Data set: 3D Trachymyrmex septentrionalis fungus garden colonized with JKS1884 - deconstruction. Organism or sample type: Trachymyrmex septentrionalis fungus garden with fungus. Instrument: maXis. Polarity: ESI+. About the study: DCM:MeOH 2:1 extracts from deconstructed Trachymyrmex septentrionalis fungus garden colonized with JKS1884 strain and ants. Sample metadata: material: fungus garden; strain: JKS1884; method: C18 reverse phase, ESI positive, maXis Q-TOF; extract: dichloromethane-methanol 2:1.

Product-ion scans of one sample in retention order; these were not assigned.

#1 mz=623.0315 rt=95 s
269.937:4 287.948:4 289.943:7 290.926:4 331.955:9 351.960:8 353.954:4 393.970:19 413.978:14 415.972:13 455.986:17 457.983:7 475.994:21 477.990:33 478.987:6 540.005:95 541.008:11 558.017:29 559.020:4 623.031:100

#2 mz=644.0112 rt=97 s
202.054:4 272.934:5 289.152:4 290.898:5 327.963:4 338.202:5 348.012:6 351.934:5 379.990:4 399.133:7 413.982:5 416.038:4 455.990:13 476.991:4 479.980:4 501.980:4 517.990:7 518.037:6 522.002:7 540.003:11 562.003:6 582.005:15 602.022:100 602.253:5 602.977:5 603.027:16 639.963:8 644.012:95

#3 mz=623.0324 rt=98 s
287.948:4 289.944:7 331.955:12 351.958:8 353.956:5 393.970:22 395.965:4 413.976:15 415.974:14 455.988:19 457.983:6 475.994:21 477.989:38 478.989:5 540.005:99 541.009:11 558.016:34 559.022:4 623.031:100

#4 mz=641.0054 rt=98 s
149.099:4 202.000:4 280.936:3 296.055:4 297.995:4 310.977:4 336.106:3 353.122:4 419.120:4 455.950:3 536.917:4 540.014:4 562.020:5 570.841:4 582.015:19 582.960:5 583.017:4 601.879:5 602.023:100 603.014:11 603.038:13 604.021:6 622.057:3 631.002:4 631.492:4 641.002:12

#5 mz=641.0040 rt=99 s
158.968:3 167.999:3 213.118:3 245.079:4 274.939:3 339.215:4 357.196:3 388.107:4 517.998:4 521.992:3 538.010:7 540.007:8 562.002:8 581.980:3 582.007:5 602.024:100 603.030:14 604.037:4 617.966:3 619.965:5 641.002:16

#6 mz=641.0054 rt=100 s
147.015:4 329.954:4 337.189:5 341.832:4 373.961:9 422.857:4 455.989:5 457.936:3 487.839:4 492.173:4 518.010:4 539.999:10 578.775:5 582.019:12 599.963:4 600.126:4 601.917:5 602.024:100 603.024:16 622.046:6 641.004:12

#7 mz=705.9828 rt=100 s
233.069:5 268.980:6 294.146:7 335.105:5 432.996:5 540.006:5 582.020:8 602.027:43 644.011:100 644.946:11 645.014:22 657.954:6 705.979:53

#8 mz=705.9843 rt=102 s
137.985:7 203.025:4 214.074:5 457.979:6 531.154:6 540.039:5 556.718:4 574.936:5 602.029:53 603.023:8 622.028:12 644.009:100 645.005:23 665.142:5 678.995:5 685.974:14 686.035:6 705.981:43

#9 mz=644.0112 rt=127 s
118.999:5 182.076:7 275.138:7 287.951:8 331.984:7 337.220:6 343.843:5 358.901:6 423.008:6 455.994:6 456.986:6 518.000:8 521.997:8 537.996:6 540.025:5 541.012:7 562.003:6 582.017:9 583.026:5 599.965:8 600.965:5 602.019:98 603.009:7 622.013:7 637.986:12 640.269:7 641.001:7 644.011:100

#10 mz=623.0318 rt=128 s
269.936:4 287.948:4 289.944:6 291.939:4 329.959:5 331.953:13 333.949:5 351.960:8 352.945:4 353.957:5 373.967:4 393.971:21 395.969:4 413.977:16 415.971:14 455.989:20 457.984:7 475.995:24 477.989:42 478.987:5 540.007:99 541.008:14 558.018:34 559.018:4 623.033:100

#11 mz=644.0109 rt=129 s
167.961:6 226.973:5 263.963:7 290.008:11 331.002:6 373.947:5 373.998:6 394.982:6 395.007:6 414.962:10 416.970:6 456.006:8 478.002:6 518.009:6 519.989:7 539.995:11 541.990:7 562.011:12 582.014:15 602.024:87 603.024:7 604.037:12 612.066:7 620.963:10 622.038:6 637.958:11 639.955:12 644.010:100

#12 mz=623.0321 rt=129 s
269.935:4 287.949:5 289.945:6 290.928:4 291.938:4 331.953:9 351.959:7 353.956:5 373.963:4 393.969:20 413.977:13 415.972:12 455.987:19 457.983:7 475.993:23 477.988:36 478.988:5 540.005:100 541.010:11 558.016:34 559.020:4 623.032:97

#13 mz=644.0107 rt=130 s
243.049:6 244.925:6 248.977:5 286.935:7 309.953:6 331.975:5 393.974:8 439.976:6 455.987:10 465.930:5 517.994:6 540.012:8 541.012:5 541.992:6 562.005:11 563.016:7 582.015:15 587.779:5 602.020:100 603.022:12 604.030:6 605.023:6 619.978:7 637.969:8 639.943:6 639.998:5 641.007:8 644.015:69

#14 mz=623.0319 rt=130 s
269.938:4 287.948:5 289.943:5 291.940:4 311.949:4 329.958:4 331.953:10 351.960:7 352.946:4 353.956:4 393.970:20 395.967:4 413.977:11 415.972:12 455.987:18 457.981:6 475.995:21 477.989:38 478.986:5 540.006:100 541.008:11 558.016:31 623.032:93

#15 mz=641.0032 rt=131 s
322.990:5 339.201:4 369.013:4 373.964:4 393.940:3 402.087:4 405.134:4 466.326:3 520.001:3 523.015:4 538.014:9 540.008:3 555.117:3 561.989:5 581.972:4 582.018:12 601.915:4 601.954:5 602.023:100 603.018:11 604.027:8 622.013:8 631.006:6 637.974:4 640.999:9

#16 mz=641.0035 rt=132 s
105.004:4 124.950:3 133.047:4 259.099:4 305.970:3 315.070:4 338.200:3 388.895:3 389.058:3 409.950:3 501.120:4 520.022:6 537.999:5 539.986:4 540.018:5 582.018:7 601.846:3 602.020:100 603.032:12 622.025:5 635.982:5 641.000:10

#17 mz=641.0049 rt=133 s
198.089:6 224.140:5 270.984:4 303.111:5 319.991:4 355.216:4 358.154:5 363.112:5 366.073:4 385.248:5 438.099:5 455.981:4 518.015:4 520.013:8 520.112:7 538.023:5 540.020:7 540.205:5 581.051:5 582.029:9 587.107:4 602.027:100 603.029:15 617.969:7 622.041:4 641.010:10

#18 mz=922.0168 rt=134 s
218.995:6 301.069:36 543.963:5 626.916:6 643.996:6 645.992:5 657.381:5 705.928:5 922.019:100

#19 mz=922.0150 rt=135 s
193.076:7 221.145:6 263.091:6 297.146:8 297.173:5 299.059:5 301.072:75 302.072:15 303.118:6 317.100:7 333.138:7 396.921:5 689.067:8 698.375:8 783.560:8 802.778:6 922.012:100

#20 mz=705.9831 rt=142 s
123.118:6 137.057:7 145.100:9 166.017:6 230.007:7 277.044:7 294.117:5 302.155:5 313.103:7 393.982:8 398.111:6 435.937:5 556.631:6 582.009:17 583.033:6 595.261:7 602.021:31 622.021:5 644.014:100 645.010:22 646.067:5 647.025:6 665.977:8 677.981:7 705.990:27

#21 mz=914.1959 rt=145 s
204.975:3 290.147:3 291.062:4 291.158:18 292.183:4 293.173:100 294.176:27 295.144:4 295.177:13 295.202:8 296.184:5 301.073:3 303.141:3 376.040:6 402.058:3 424.947:5 454.273:4 463.475:3 499.054:3 549.572:4 587.478:3 610.032:8 622.011:7 644.015:20 645.013:9 654.215:3

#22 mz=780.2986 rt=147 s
228.019:6 239.009:5 239.050:6 249.042:6 251.054:9 254.055:6 265.024:6 282.048:6 289.082:5 295.072:5 299.063:6 301.074:7 314.070:10 365.113:6 366.117:7 379.090:5 380.117:6 381.102:11 394.111:8 411.064:5 471.153:6 475.131:7 538.169:15 600.211:7 605.229:6 635.221:6 778.304:8 780.300:100

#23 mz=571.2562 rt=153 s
110.074:2 116.051:3 146.061:2 175.116:3 184.091:4 190.041:2 197.134:2 221.089:2 226.023:8 239.089:3 247.059:3 248.103:4 281.076:4 291.161:8 292.155:4 293.172:63 294.176:14 295.128:4 301.072:100 302.079:10 303.968:3 321.070:2 379.135:3 386.053:3 427.987:4 437.188:2 447.241:2 460.228:3

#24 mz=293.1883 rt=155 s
95.088:3 101.024:2 102.092:30 103.099:2 116.104:1 123.119:25 124.123:3 128.107:3 144.968:1 145.051:32 149.098:2 158.065:1 177.131:1 189.165:1 192.027:1 193.138:5 199.050:1 202.054:1 202.107:100 203.114:7 228.124:6 229.125:1 235.100:3 245.159:1 251.131:1 275.153:2 284.186:6 291.159:3

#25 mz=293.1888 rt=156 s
95.086:2 97.106:2 101.026:3 102.093:14 103.061:2 119.099:2 123.119:17 124.118:3 128.105:5 133.060:2 145.050:21 146.054:3 162.034:2 162.078:3 163.083:3 167.108:2 175.145:2 184.168:4 193.138:6 202.108:100 203.113:13 207.102:2 228.099:2 228.124:3 234.124:2 241.082:2 249.127:2 281.198:2

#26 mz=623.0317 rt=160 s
125.993:4 269.936:5 287.947:5 289.943:7 290.927:5 291.939:4 311.947:4 329.957:4 331.954:12 333.949:4 349.962:4 351.958:8 353.954:5 373.963:4 393.970:25 395.966:4 413.977:17 415.973:14 455.986:19 457.982:7 475.992:22 477.989:39 478.982:5 540.006:100 541.009:11 558.016:35 559.021:4 623.032:96

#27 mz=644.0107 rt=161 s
125.998:8 157.106:7 165.948:7 199.082:7 217.083:10 278.106:8 314.949:9 327.117:7 336.034:8 351.056:7 357.096:7 379.141:10 397.085:8 398.066:8 455.992:10 457.992:7 510.666:7 518.001:8 540.000:11 582.018:17 602.026:95 603.021:20 604.034:7 622.063:8 637.975:6 638.976:7 639.970:6 644.009:100

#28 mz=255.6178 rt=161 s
104.066:10 105.073:10 125.020:13 127.033:71 128.067:13 129.031:10 129.073:11 131.083:22 143.084:19 145.103:10 155.089:20 156.098:13 157.066:13 159.077:17 159.118:13 169.098:10 170.080:11 171.118:30 173.134:15 175.081:17 185.097:58 186.106:100 187.107:20 189.129:11 199.120:10 217.125:18 230.097:58 231.101:15

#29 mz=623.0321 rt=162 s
269.936:4 287.948:5 289.943:7 290.927:4 291.939:4 311.948:4 329.958:4 331.953:11 333.947:4 351.959:9 353.955:5 373.965:5 391.975:4 393.970:24 395.969:5 411.981:4 413.976:16 415.973:14 455.987:19 457.983:7 475.993:24 477.990:40 478.987:5 540.006:100 541.007:11 558.017:33 559.022:4 623.032:94

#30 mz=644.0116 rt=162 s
201.094:6 234.119:5 269.133:7 271.120:9 293.171:5 371.170:5 383.149:8 393.965:7 455.985:7 456.989:6 469.300:6 483.001:5 510.144:6 517.997:8 519.999:5 562.010:7 582.009:6 583.031:6 587.322:5 599.954:6 602.019:100 603.027:19 604.021:7 617.984:6 637.903:5 637.965:6 639.948:7 644.015:52

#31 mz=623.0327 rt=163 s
125.993:4 269.937:4 287.945:4 289.941:7 290.927:4 291.938:4 311.946:4 329.958:4 331.953:13 333.951:3 351.959:10 352.944:4 353.955:5 373.963:4 393.970:23 395.965:4 413.977:14 415.972:14 455.987:21 457.984:7 475.994:23 477.989:39 478.986:4 540.005:100 541.009:12 558.017:34 559.019:5 623.031:87

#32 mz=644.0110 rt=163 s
159.016:6 264.134:7 269.096:8 285.759:8 323.117:7 329.993:9 337.206:6 339.141:8 354.125:7 380.120:8 472.918:7 477.981:13 494.948:6 501.109:7 538.003:7 538.069:8 540.008:20 541.021:7 562.021:12 580.016:7 582.023:20 602.023:100 603.027:17 604.009:8 639.977:8 640.990:8 641.025:7 644.013:54

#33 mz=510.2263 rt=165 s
111.059:7 119.088:3 127.035:11 129.072:3 131.089:3 157.103:3 159.083:3 175.077:3 175.111:4 199.113:8 203.067:9 203.112:8 217.119:11 221.080:33 221.118:3 222.083:7 227.101:3 243.094:4 245.117:17 263.123:11 279.101:4 389.155:16 390.163:3 407.161:21 409.157:3 466.240:100 467.237:14 468.236:6

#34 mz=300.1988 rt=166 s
95.087:5 99.045:8 101.024:5 102.094:7 115.042:8 116.074:6 116.108:5 123.118:17 141.151:6 142.085:6 143.097:14 144.102:15 145.052:12 159.064:19 162.076:9 169.095:6 176.089:6 184.169:5 193.133:4 202.108:100 203.111:11 216.123:68 217.126:17 227.143:13 228.137:7 245.151:35 246.148:8 257.248:4

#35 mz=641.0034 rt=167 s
157.097:4 184.073:3 185.092:4 216.057:5 226.091:5 268.960:4 293.100:4 293.176:5 311.178:6 329.163:4 354.181:4 387.286:4 415.978:4 477.985:4 518.004:9 525.249:4 539.020:4 540.003:13 577.058:4 599.389:6 601.958:11 602.024:100 602.174:4 603.021:12 604.023:6 617.986:5 637.968:5 641.009:9

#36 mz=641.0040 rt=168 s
125.041:5 198.133:4 227.121:7 294.154:4 312.107:4 318.187:4 337.128:5 337.206:9 339.137:5 353.118:4 355.210:4 373.187:4 381.184:4 385.041:4 435.973:6 456.010:4 477.989:5 504.022:4 517.994:8 519.989:4 540.021:8 541.001:5 567.236:5 582.016:6 584.171:4 602.021:100 603.044:17 621.280:4

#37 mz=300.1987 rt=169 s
98.099:4 99.047:10 102.095:11 103.097:5 115.038:5 115.064:3 116.110:11 123.119:18 126.056:5 144.109:4 145.050:22 157.131:4 159.067:24 162.080:10 176.090:6 202.107:100 203.109:8 216.124:54 217.129:8 227.138:7 233.047:5 242.138:6 245.147:22 246.158:5 254.047:3 271.167:6 284.184:6 298.349:6

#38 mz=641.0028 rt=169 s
133.979:7 213.124:14 259.086:6 270.070:8 271.109:10 315.130:7 355.151:6 370.175:7 372.116:9 394.903:6 477.982:6 494.108:8 509.078:6 518.012:9 519.125:6 537.994:11 539.990:7 542.011:12 559.155:6 569.120:6 582.017:13 601.951:8 602.022:100 603.019:15 604.070:7 622.032:8 639.282:10 641.000:14

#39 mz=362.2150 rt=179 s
102.093:8 114.103:8 114.129:100 115.133:9 116.130:5 119.087:9 120.081:13 123.119:7 145.048:8 166.056:8 175.121:12 185.108:13 202.115:7 203.103:6 214.086:16 229.119:7 231.105:10 239.140:9 257.162:16 259.107:6 261.131:5 270.085:5 281.132:6 281.155:6 295.112:17 299.162:9 337.206:15 344.196:9

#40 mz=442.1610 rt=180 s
113.062:3 140.064:3 156.098:5 162.112:4 165.052:3 166.050:100 167.050:9 175.118:9 178.009:3 178.048:8 185.100:5 186.091:56 187.099:3 190.132:3 192.076:3 202.132:3 204.066:24 213.124:4 214.128:3 232.065:4 232.096:4 249.021:3 249.091:6 251.095:4 269.189:6 278.090:3 331.110:3 381.158:4

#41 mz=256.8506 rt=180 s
95.088:6 102.091:27 104.093:5 105.075:4 107.084:6 110.099:5 123.116:17 128.112:6 130.082:4 133.066:5 141.073:5 143.081:5 145.050:19 152.021:4 169.107:5 191.141:5 196.052:4 202.107:52 209.132:4 214.034:4 214.074:100 215.086:20 228.120:7 238.138:4 240.085:5 240.158:4 245.154:6 250.081:4

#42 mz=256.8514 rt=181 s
95.088:5 102.094:29 123.117:13 128.110:4 135.080:2 140.019:2 140.145:2 145.054:7 151.124:2 156.098:3 159.033:3 159.119:4 162.086:2 186.101:3 188.079:2 197.031:2 202.109:17 204.065:2 204.112:2 213.901:2 214.074:100 215.079:24 223.046:3 229.131:3 235.053:2 255.252:2

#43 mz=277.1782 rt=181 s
123.121:3 128.990:3 137.099:5 140.140:4 144.041:4 145.046:4 149.028:4 159.079:4 161.064:4 161.095:4 173.114:4 175.040:6 180.074:4 191.068:4 200.055:3 202.106:4 203.068:4 214.066:4 220.116:4 233.136:6 234.064:3 235.165:4 236.055:100 237.058:18 241.002:4 259.177:4 261.084:3 272.050:4

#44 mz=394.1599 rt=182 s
95.065:8 110.078:8 147.086:8 164.073:9 165.018:7 166.050:37 166.088:13 167.057:11 173.145:7 192.064:33 193.061:9 204.020:7 218.046:100 219.045:16 222.043:11 234.065:8 235.071:29 239.084:8 242.948:8 255.114:8 261.115:8 262.030:7 279.115:7 301.145:7 309.167:7 331.138:7 358.199:7 379.127:7

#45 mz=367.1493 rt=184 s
102.092:2 130.058:2 151.037:3 166.053:2 169.100:2 174.134:1 175.036:2 178.049:5 179.058:2 185.094:2 186.058:3 190.049:20 191.074:2 202.109:3 204.078:2 207.952:1 208.060:100 209.063:10 210.138:1 218.045:10 219.033:1 236.060:3 248.112:2 249.119:2 321.153:1 333.175:2 349.122:2 365.186:2

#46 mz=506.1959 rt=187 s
95.053:16 113.061:100 152.111:9 180.983:8 199.107:10 242.066:11 243.051:12 252.047:12 254.005:15 269.155:9 298.049:9 298.095:9 305.079:9 308.076:8 311.065:9 316.076:13 318.082:17 321.132:56 322.133:11 376.140:10 388.107:9 409.085:12 411.117:11 453.128:9 466.109:10 479.114:9 480.120:10 485.175:9

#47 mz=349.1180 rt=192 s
110.059:2 111.086:2 123.118:2 158.116:4 165.018:2 170.061:3 175.124:2 178.051:2 185.099:4 192.066:36 196.128:1 202.108:2 211.148:2 213.075:6 216.121:2 228.067:2 236.048:2 237.093:2 239.083:4 240.065:66 241.072:25 242.083:2 247.921:1 255.075:1 291.176:1 313.186:2 321.118:2 349.118:100

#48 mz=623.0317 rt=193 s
269.937:5 287.946:5 289.943:7 291.940:6 311.949:4 329.957:4 331.954:13 333.949:4 351.959:10 353.955:5 373.965:5 393.970:27 395.966:4 413.976:15 415.973:13 455.986:20 457.983:7 475.993:24 477.989:41 478.984:4 540.005:100 541.007:11 558.016:36 559.019:4 623.032:94

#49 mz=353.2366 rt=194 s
114.129:46 115.135:4 136.076:13 142.082:4 158.116:24 159.120:4 166.046:3 175.120:7 185.104:3 189.132:4 192.066:100 193.069:3 204.136:3 205.068:5 220.060:4 227.173:5 249.161:12 257.171:4 258.076:3 271.178:6 277.154:6 288.198:5 291.166:3 293.177:3 319.174:4 336.190:9 351.175:7 351.204:4

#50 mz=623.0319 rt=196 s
269.936:4 287.946:5 289.943:8 290.929:5 309.950:3 329.957:5 331.954:14 333.949:4 351.962:9 352.945:4 353.956:4 373.964:4 391.974:4 393.969:21 395.967:4 413.977:16 415.971:16 455.987:23 457.982:6 475.993:23 477.989:40 478.985:5 540.006:100 541.010:11 558.017:32 559.018:5 623.031:88

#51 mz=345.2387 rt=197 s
114.129:100 115.131:10 120.083:15 123.082:4 161.101:3 175.074:4 175.122:18 183.119:5 185.104:14 201.121:3 203.068:6 221.079:9 225.134:3 233.166:22 234.167:7 239.106:3 245.117:8 253.123:4 255.138:3 261.155:9 263.132:5 271.171:6 281.138:3 288.204:12 297.144:7 298.157:3 343.091:3 343.162:4
